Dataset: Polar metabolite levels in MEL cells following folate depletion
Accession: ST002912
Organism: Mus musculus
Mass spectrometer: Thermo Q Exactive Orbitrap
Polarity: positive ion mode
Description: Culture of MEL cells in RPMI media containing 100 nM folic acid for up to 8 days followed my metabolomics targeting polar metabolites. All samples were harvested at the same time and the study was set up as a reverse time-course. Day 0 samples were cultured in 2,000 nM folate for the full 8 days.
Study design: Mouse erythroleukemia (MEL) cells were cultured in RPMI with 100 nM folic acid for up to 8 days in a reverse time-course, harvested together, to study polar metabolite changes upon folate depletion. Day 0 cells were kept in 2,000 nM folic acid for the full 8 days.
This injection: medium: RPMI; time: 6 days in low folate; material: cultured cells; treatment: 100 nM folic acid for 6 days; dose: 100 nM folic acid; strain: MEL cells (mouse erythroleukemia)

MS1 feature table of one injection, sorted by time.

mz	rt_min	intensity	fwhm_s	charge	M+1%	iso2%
456.062	9.62	7.7e4	5	-	-	-
308.120	9.64	6.0e5	12	-	-	-
491.112	9.64	5.3e4	9	-	-	-
308.239	9.66	5.7e5	14	-	-	-
76.020	9.66	5.7e5	14	-	-	-
291.064	9.66	3.9e5	8	-	-	-
144.066	9.66	3.2e5	16	-	-	-
245.059	9.66	2.7e5	9	-	-	-
250.093	9.66	2.7e5	9	-	-	-
288.092	9.66	2.5e5	5	-	-	-
272.043	9.66	2.0e5	10	-	-	-
402.144	9.66	1.7e5	12	-	-	-
266.124	9.66	1.0e5	7	-	-	-
482.107	9.68	4.3e5	8	-	-	-
264.107	9.68	2.0e5	11	-	-	-
374.000	9.68	5.5e4	9	-	-	-
506.092	9.70	6.8e5	8	-	-	-
162.022	9.70	6.6e5	11	-	-	-
77.022	9.70	5.7e5	11	-	-	-
282.081	9.70	5.4e5	5	-	-	-
290.080	9.70	2.7e5	11	-	-	-
142.032	9.70	2.4e5	11	-	-	-
420.318	9.70	1.7e5	32	-	-	-
116.016	9.70	1.3e5	11	-	-	-
522.070	9.72	4.0e5	8	-	-	-
436.088	9.72	5.1e4	9	-	-	-
384.114	9.74	3.8e5	9	-	-	-
309.129	9.74	2.5e5	11	-	-	-
291.640	9.74	2.5e5	11	-	-	-
372.000	9.74	1.9e5	9	-	-	-
466.099	9.74	1.8e5	9	-	-	-
480.083	9.74	1.8e5	8	-	-	-
72.081	9.74	1.5e5	9	-	-	-
519.178	9.74	1.3e5	16	-	-	-
545.129	9.76	9.5e4	9	-	-	-
265.111	9.77	5.3e5	41	-	-	-
508.110	9.77	4.6e5	15	1	36	-
307.948	9.77	3.8e5	5	-	-	-
370.004	9.77	3.1e5	12	-	-	-
522.093	9.77	2.8e5	7	-	-	-
